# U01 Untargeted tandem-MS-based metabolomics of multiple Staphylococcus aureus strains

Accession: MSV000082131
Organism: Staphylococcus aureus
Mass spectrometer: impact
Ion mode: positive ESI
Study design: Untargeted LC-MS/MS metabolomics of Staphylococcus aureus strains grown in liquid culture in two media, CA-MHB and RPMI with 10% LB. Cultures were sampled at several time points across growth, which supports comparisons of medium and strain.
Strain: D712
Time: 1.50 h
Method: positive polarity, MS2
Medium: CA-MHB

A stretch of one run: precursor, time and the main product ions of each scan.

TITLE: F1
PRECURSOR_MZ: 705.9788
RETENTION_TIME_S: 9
• 455.989 — 58
• 476.982 — 53
• 488.971 — 59
• 602.059 — 143
• 603.027 — 52
• 622.015 — 72
• 644.014 — 999
• 645.023 — 94
• 704.012 — 62
• 705.975 — 294
$$$$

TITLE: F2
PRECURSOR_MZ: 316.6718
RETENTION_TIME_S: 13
• 169.092 — 999
• 187.091 — 313
• 205.101 — 298
• 206.968 — 168
• 252.156 — 292
• 280.150 — 272
• 297.178 — 336
• 298.159 — 499
• 299.042 — 186
• 299.161 — 337
$$$$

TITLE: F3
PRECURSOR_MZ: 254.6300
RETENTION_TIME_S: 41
• 83.058 — 57
• 84.044 — 112
• 86.094 — 74
• 110.070 — 999
• 111.075 — 79
• 163.085 — 59
• 167.121 — 83
• 195.112 — 205
• 209.100 — 60
• 227.116 — 115
$$$$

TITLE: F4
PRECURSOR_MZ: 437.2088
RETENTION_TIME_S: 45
• 86.095 — 81
• 110.070 — 605
• 136.075 — 564
• 156.076 — 999
• 157.078 — 79
• 169.061 — 48
• 203.102 — 752
• 204.105 — 61
• 207.113 — 168
• 437.215 — 327
$$$$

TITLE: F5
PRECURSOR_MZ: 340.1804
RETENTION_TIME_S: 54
• 110.070 — 999
• 130.049 — 182
• 147.076 — 184
• 155.092 — 550
• 249.098 — 409
• 260.117 — 168
• 266.124 — 548
• 288.110 — 444
• 305.135 — 380
• 323.147 — 472
$$$$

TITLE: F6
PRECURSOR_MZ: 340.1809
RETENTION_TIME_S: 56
• 110.070 — 999
• 130.049 — 162
• 155.092 — 525
• 244.129 — 152
• 249.098 — 393
• 266.125 — 676
• 287.125 — 157
• 288.109 — 468
• 305.135 — 410
• 323.146 — 471
$$$$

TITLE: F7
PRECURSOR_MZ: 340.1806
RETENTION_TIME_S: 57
• 110.070 — 999
• 130.049 — 163
• 155.092 — 575
• 221.104 — 147
• 249.098 — 434
• 266.125 — 629
• 287.125 — 158
• 288.110 — 487
• 305.135 — 447
• 323.147 — 472
$$$$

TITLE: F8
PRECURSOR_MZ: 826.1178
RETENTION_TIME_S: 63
• 188.070 — 357
• 189.074 — 47
• 205.097 — 106
• 622.029 — 999
• 623.032 — 133
$$$$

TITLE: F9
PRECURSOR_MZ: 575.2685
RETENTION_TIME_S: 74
• 133.059 — 390
• 197.127 — 131
• 198.086 — 144
• 215.138 — 171
• 216.098 — 186
• 244.093 — 999
• 356.109 — 125
• 373.134 — 492
• 428.212 — 149
• 486.218 — 111
$$$$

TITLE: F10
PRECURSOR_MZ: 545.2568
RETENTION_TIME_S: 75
• 133.061 — 81
• 175.067 — 63
• 199.107 — 97
• 213.088 — 172
• 227.102 — 143
• 230.113 — 999
• 231.116 — 135
• 244.129 — 117
• 332.146 — 72
• 344.179 — 81
$$$$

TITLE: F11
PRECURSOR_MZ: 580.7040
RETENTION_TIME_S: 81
• 130.048 — 203
• 147.076 — 133
• 185.056 — 136
• 201.123 — 999
• 227.066 — 147
• 229.118 — 128
• 245.077 — 145
• 256.095 — 105
• 262.104 — 164
• 282.107 — 97
$$$$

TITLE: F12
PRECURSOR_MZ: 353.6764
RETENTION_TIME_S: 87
• 104.052 — 291
• 127.086 — 999
• 129.100 — 309
• 130.086 — 393
• 147.112 — 462
• 201.122 — 277
• 217.082 — 269
• 233.096 — 282
• 245.077 — 296
• 260.198 — 389
$$$$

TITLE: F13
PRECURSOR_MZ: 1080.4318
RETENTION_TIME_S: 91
• 262.105 — 84
• 492.195 — 120
• 579.226 — 228
• 589.245 — 83
• 672.283 — 80
• 801.326 — 117
• 819.340 — 137
• 852.323 — 145
• 934.363 — 101
• 1080.432 — 999
$$$$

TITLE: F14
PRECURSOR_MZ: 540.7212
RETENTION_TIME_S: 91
• 130.048 — 145
• 147.077 — 129
• 185.056 — 113
• 199.070 — 147
• 201.123 — 999
• 217.084 — 110
• 229.118 — 119
• 245.075 — 149
• 256.094 — 156
• 262.102 — 136
$$$$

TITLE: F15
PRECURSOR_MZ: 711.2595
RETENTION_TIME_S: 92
• 167.080 — 246
• 227.103 — 325
• 296.125 — 646
• 321.157 — 425
• 344.181 — 646
• 349.150 — 280
• 413.202 — 999
• 478.194 — 281
• 595.272 — 294
• 613.283 — 359
$$$$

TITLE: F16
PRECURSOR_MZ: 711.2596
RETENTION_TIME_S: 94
• 167.079 — 199
• 227.104 — 390
• 296.125 — 690
• 321.156 — 451
• 344.183 — 472
• 349.152 — 277
• 413.204 — 999
• 478.194 — 245
• 595.272 — 349
• 613.284 — 284
$$$$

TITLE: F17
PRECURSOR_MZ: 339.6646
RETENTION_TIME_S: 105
• 189.078 — 101
• 190.060 — 225
• 193.070 — 83
• 217.071 — 156
• 235.082 — 999
• 236.085 — 128
• 294.117 — 97
• 304.104 — 413
• 305.106 — 84
• 322.116 — 183
$$$$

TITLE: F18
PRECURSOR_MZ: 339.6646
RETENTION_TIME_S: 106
• 130.049 — 105
• 165.077 — 90
• 189.077 — 99
• 190.060 — 220
• 193.073 — 110
• 217.072 — 216
• 235.082 — 999
• 294.119 — 126
• 304.104 — 436
• 322.116 — 206
$$$$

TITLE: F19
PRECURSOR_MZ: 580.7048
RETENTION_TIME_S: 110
• 130.048 — 357
• 147.076 — 252
• 185.053 — 220
• 201.122 — 999
• 228.098 — 261
• 229.117 — 184
• 245.077 — 189
• 256.093 — 221
• 262.103 — 277
• 484.205 — 173
$$$$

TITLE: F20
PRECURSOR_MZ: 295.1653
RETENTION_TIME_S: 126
• 81.074 — 46
• 91.053 — 194
• 110.071 — 52
• 118.065 — 71
• 119.047 — 352
• 120.078 — 51
• 136.075 — 999
• 137.078 — 157
• 175.115 — 47
• 235.122 — 49
$$$$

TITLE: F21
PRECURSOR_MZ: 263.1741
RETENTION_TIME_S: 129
• 84.079 — 351
• 86.094 — 411
• 120.080 — 480
• 129.101 — 220
• 130.065 — 252
• 130.083 — 448
• 147.112 — 567
• 157.130 — 383
• 175.085 — 433
• 244.166 — 999
$$$$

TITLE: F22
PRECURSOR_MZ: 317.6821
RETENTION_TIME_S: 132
• 91.051 — 159
• 119.047 — 218
• 129.100 — 696
• 130.049 — 226
• 136.075 — 999
• 147.076 — 202
• 210.161 — 176
• 227.102 — 273
• 244.130 — 386
• 292.168 — 186
$$$$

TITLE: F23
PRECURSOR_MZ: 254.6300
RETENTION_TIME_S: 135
• 84.043 — 106
• 93.042 — 105
• 110.069 — 999
• 111.070 — 46
• 181.112 — 45
• 209.103 — 149
• 227.116 — 128
$$$$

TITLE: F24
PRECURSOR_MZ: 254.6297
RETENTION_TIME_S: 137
• 84.041 — 97
• 103.053 — 69
• 110.070 — 999
• 111.074 — 112
• 122.074 — 65
• 143.115 — 93
• 156.087 — 68
• 166.058 — 60
• 178.133 — 78
• 227.109 — 116
$$$$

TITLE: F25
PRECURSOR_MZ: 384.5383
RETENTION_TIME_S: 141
• 110.070 — 999
• 155.092 — 455
• 183.149 — 154
• 207.123 — 223
• 217.118 — 252
• 235.119 — 394
• 249.098 — 268
• 259.136 — 370
• 266.126 — 813
• 363.180 — 365
$$$$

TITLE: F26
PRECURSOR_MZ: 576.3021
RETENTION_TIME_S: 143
• 110.070 — 149
• 155.092 — 162
• 217.118 — 799
• 235.119 — 325
• 266.125 — 407
• 314.171 — 999
• 315.172 — 196
• 363.178 — 395
• 500.238 — 155
• 573.314 — 120
$$$$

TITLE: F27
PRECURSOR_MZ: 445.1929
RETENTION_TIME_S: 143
• 84.043 — 257
• 102.053 — 500
• 130.048 — 999
• 142.085 — 374
• 147.075 — 441
• 183.148 — 318
• 211.143 — 191
• 241.082 — 440
• 258.112 — 232
• 316.190 — 163
$$$$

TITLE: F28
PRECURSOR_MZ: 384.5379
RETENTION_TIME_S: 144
• 110.070 — 999
• 155.092 — 527
• 207.124 — 200
• 217.118 — 197
• 235.119 — 333
• 237.126 — 169
• 249.098 — 297
• 259.135 — 367
• 266.125 — 735
• 363.178 — 335
$$$$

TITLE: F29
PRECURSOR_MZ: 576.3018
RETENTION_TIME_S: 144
• 110.070 — 172
• 155.092 — 157
• 217.118 — 806
• 235.119 — 366
• 266.125 — 394
• 314.171 — 999
• 315.168 — 184
• 363.178 — 384
• 500.236 — 145
• 573.315 — 125
$$$$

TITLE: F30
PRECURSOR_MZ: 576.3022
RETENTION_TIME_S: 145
• 110.070 — 194
• 155.092 — 195
• 217.118 — 883
• 235.119 — 373
• 249.098 — 131
• 259.136 — 135
• 266.124 — 426
• 314.171 — 999
• 315.169 — 164
• 363.178 — 398
$$$$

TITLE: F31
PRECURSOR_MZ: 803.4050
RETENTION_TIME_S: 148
• 215.138 — 229
• 217.119 — 231
• 266.126 — 163
• 314.171 — 999
• 315.171 — 180
• 363.177 — 135
• 419.721 — 157
• 576.303 — 726
• 576.803 — 462
• 628.296 — 141
$$$$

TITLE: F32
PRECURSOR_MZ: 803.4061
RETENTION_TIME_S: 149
• 215.139 — 253
• 217.119 — 247
• 266.125 — 139
• 314.171 — 999
• 315.173 — 187
• 363.179 — 129
• 419.720 — 165
• 576.302 — 799
• 576.806 — 463
• 577.306 — 153
$$$$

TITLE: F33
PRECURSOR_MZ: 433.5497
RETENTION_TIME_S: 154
• 110.070 — 754
• 217.118 — 975
• 221.103 — 854
• 235.119 — 474
• 285.102 — 939
• 310.142 — 766
• 332.653 — 462
• 349.162 — 527
• 388.170 — 999
• 413.161 — 747
$$$$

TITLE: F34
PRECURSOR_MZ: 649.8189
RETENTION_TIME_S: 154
• 217.118 — 543
• 221.103 — 87
• 235.120 — 110
• 285.103 — 143
• 314.171 — 999
• 315.173 — 179
• 363.178 — 117
• 388.170 — 221
• 413.160 — 161
• 493.240 — 99
$$$$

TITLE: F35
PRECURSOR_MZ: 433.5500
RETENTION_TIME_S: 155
• 110.069 — 763
• 217.117 — 757
• 221.103 — 757
• 235.118 — 515
• 285.101 — 796
• 310.141 — 668
• 332.653 — 495
• 349.160 — 428
• 388.169 — 999
• 413.159 — 648
$$$$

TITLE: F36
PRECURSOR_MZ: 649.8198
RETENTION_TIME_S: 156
• 217.118 — 602
• 285.101 — 155
• 302.149 — 101
• 314.171 — 999
• 315.174 — 170
• 349.161 — 108
• 363.178 — 134
• 388.169 — 224
• 413.160 — 177
• 493.239 — 102
$$$$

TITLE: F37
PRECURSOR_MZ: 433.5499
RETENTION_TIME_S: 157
• 110.070 — 999
• 217.118 — 841
• 221.103 — 919
• 235.120 — 462
• 285.102 — 813
• 310.143 — 662
• 332.656 — 460
• 349.163 — 483
• 388.171 — 822
• 413.161 — 844
$$$$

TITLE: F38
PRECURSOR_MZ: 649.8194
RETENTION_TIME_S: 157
• 199.108 — 134
• 217.119 — 563
• 285.101 — 121
• 314.172 — 999
• 315.174 — 149
• 363.175 — 111
• 388.170 — 208
• 413.160 — 130
• 459.244 — 197
• 649.818 — 107
$$$$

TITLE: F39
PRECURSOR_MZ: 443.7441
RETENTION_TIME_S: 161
• 86.097 — 205
• 166.061 — 214
• 195.076 — 137
• 213.087 — 144
• 217.118 — 823
• 235.119 — 999
• 236.122 — 155
• 314.170 — 275
• 363.178 — 455
• 391.171 — 182
$$$$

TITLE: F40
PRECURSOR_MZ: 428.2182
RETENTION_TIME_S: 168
• 110.070 — 732
• 166.061 — 274
• 217.118 — 494
• 235.119 — 379
• 266.125 — 491
• 269.107 — 999
• 302.146 — 368
• 363.176 — 455
• 380.172 — 511
• 397.165 — 629
$$$$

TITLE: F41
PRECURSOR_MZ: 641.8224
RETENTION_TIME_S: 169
• 217.118 — 678
• 235.119 — 186
• 266.125 — 85
• 269.107 — 301
• 314.171 — 999
• 315.174 — 170
• 363.178 — 202
• 380.172 — 183
• 397.165 — 229
• 485.240 — 80
$$$$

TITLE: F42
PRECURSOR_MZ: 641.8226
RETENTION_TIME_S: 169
• 217.118 — 623
• 235.118 — 166
• 266.124 — 102
• 269.107 — 265
• 314.171 — 999
• 315.173 — 156
• 363.178 — 208
• 380.172 — 174
• 397.165 — 251
• 485.241 — 90
$$$$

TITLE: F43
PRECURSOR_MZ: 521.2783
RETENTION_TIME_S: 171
• 102.053 — 99
• 129.101 — 412
• 197.128 — 113
• 199.107 — 93
• 201.123 — 411
• 229.118 — 241
• 245.113 — 999
• 246.116 — 112
• 259.092 — 215
• 443.213 — 121
$$$$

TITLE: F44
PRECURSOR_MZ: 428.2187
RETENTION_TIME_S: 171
• 110.070 — 849
• 155.092 — 323
• 217.118 — 604
• 235.119 — 388
• 266.125 — 524
• 269.106 — 999
• 302.145 — 387
• 363.177 — 424
• 380.172 — 518
• 397.165 — 741
$$$$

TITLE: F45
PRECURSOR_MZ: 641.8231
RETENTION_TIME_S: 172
• 217.117 — 589
• 235.119 — 215
• 266.125 — 100
• 269.107 — 345
• 314.171 — 999
• 315.174 — 155
• 363.178 — 185
• 380.172 — 169
• 397.164 — 314
• 573.313 — 92
$$$$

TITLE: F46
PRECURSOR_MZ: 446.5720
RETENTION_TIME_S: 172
• 110.070 — 878
• 155.092 — 722
• 183.148 — 348
• 195.112 — 374
• 235.118 — 853
• 259.136 — 516
• 266.124 — 999
• 278.148 — 567
• 315.151 — 410
• 363.179 — 845
$$$$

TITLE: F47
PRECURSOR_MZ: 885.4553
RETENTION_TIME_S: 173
• 215.139 — 999
• 216.142 — 102
• 268.165 — 41
• 272.161 — 253
• 339.239 — 40
• 385.245 — 858
• 386.248 — 172
$$$$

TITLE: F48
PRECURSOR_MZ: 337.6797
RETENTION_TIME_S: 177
• 130.048 — 446
• 136.074 — 358
• 143.117 — 532
• 147.075 — 591
• 227.102 — 292
• 233.128 — 623
• 234.129 — 97
• 244.129 — 999
• 245.132 — 150
• 261.124 — 147
$$$$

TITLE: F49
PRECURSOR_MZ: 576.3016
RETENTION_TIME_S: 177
• 110.070 — 255
• 155.092 — 168
• 217.120 — 793
• 235.119 — 335
• 245.130 — 168
• 266.126 — 360
• 314.171 — 999
• 331.161 — 220
• 363.177 — 375
• 428.214 — 435
$$$$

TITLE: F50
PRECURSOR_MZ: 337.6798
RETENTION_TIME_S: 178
• 130.049 — 439
• 136.075 — 383
• 143.117 — 513
• 147.075 — 621
• 227.102 — 302
• 233.128 — 593
• 234.132 — 100
• 244.129 — 999
• 245.132 — 134
• 261.123 — 164
$$$$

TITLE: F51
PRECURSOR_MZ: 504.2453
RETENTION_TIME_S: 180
• 110.071 — 371
• 129.101 — 452
• 154.050 — 244
• 171.074 — 246
• 217.133 — 998
• 233.098 — 276
• 243.132 — 320
• 244.128 — 999
• 244.167 — 287
• 245.133 — 385
$$$$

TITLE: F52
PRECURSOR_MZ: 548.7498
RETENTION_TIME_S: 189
• 195.077 — 184
• 213.087 — 126
• 226.082 — 168
• 229.155 — 999
• 230.158 — 137
• 241.082 — 333
• 243.110 — 156
• 258.110 — 154
• 369.140 — 209
• 483.185 — 157
$$$$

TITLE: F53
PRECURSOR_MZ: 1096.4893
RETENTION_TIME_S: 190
• 357.216 — 488
• 483.184 — 431
• 500.208 — 438
• 604.299 — 758
• 611.242 — 999
• 612.242 — 409
• 740.284 — 939
• 741.279 — 424
• 868.343 — 782
• 869.335 — 471
$$$$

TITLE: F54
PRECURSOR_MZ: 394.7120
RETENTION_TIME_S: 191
• 112.085 — 185
• 132.100 — 325
• 197.128 — 274
• 227.103 — 244
• 241.130 — 999
• 243.134 — 265
• 258.155 — 379
• 269.125 — 412
• 286.151 — 823
• 371.241 — 761
$$$$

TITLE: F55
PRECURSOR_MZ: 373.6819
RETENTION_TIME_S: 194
• 129.101 — 295
• 130.086 — 206
• 147.111 — 393
• 167.081 — 639
• 178.049 — 340
• 195.076 — 795
• 217.131 — 327
• 233.127 — 199
• 244.167 — 999
• 264.133 — 347
$$$$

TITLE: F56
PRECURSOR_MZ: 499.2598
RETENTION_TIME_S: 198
• 110.071 — 223
• 191.081 — 250
• 217.118 — 989
• 266.126 — 182
• 314.172 — 545
• 346.151 — 516
• 363.177 — 533
• 446.213 — 270
• 474.210 — 999
• 475.214 — 258
$$$$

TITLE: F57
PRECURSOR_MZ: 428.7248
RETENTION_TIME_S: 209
• 127.085 — 182
• 141.102 — 207
• 148.060 — 185
• 155.080 — 602
• 169.095 — 164
• 186.123 — 443
• 256.130 — 229
• 284.124 — 999
• 285.129 — 151
• 397.209 — 184
$$$$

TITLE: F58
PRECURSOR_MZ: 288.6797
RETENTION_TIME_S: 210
• 95.059 — 43
• 110.070 — 999
• 111.072 — 54
• 116.069 — 169
• 178.134 — 543
• 179.137 — 65
• 206.129 — 67
• 223.155 — 460
• 224.158 — 59
• 251.151 — 130
$$$$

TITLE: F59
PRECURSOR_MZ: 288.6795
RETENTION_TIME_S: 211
• 95.058 — 45
• 110.070 — 999
• 111.073 — 82
• 116.069 — 196
• 178.133 — 578
• 179.136 — 75
• 206.128 — 74
• 223.155 — 499
• 224.158 — 61
• 251.150 — 174
$$$$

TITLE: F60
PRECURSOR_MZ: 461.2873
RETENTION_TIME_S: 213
• 110.070 — 244
• 157.096 — 254
• 178.133 — 104
• 183.148 — 285
• 205.101 — 142
• 211.143 — 106
• 223.155 — 277
• 229.155 — 999
• 230.156 — 162
• 251.150 — 220
$$$$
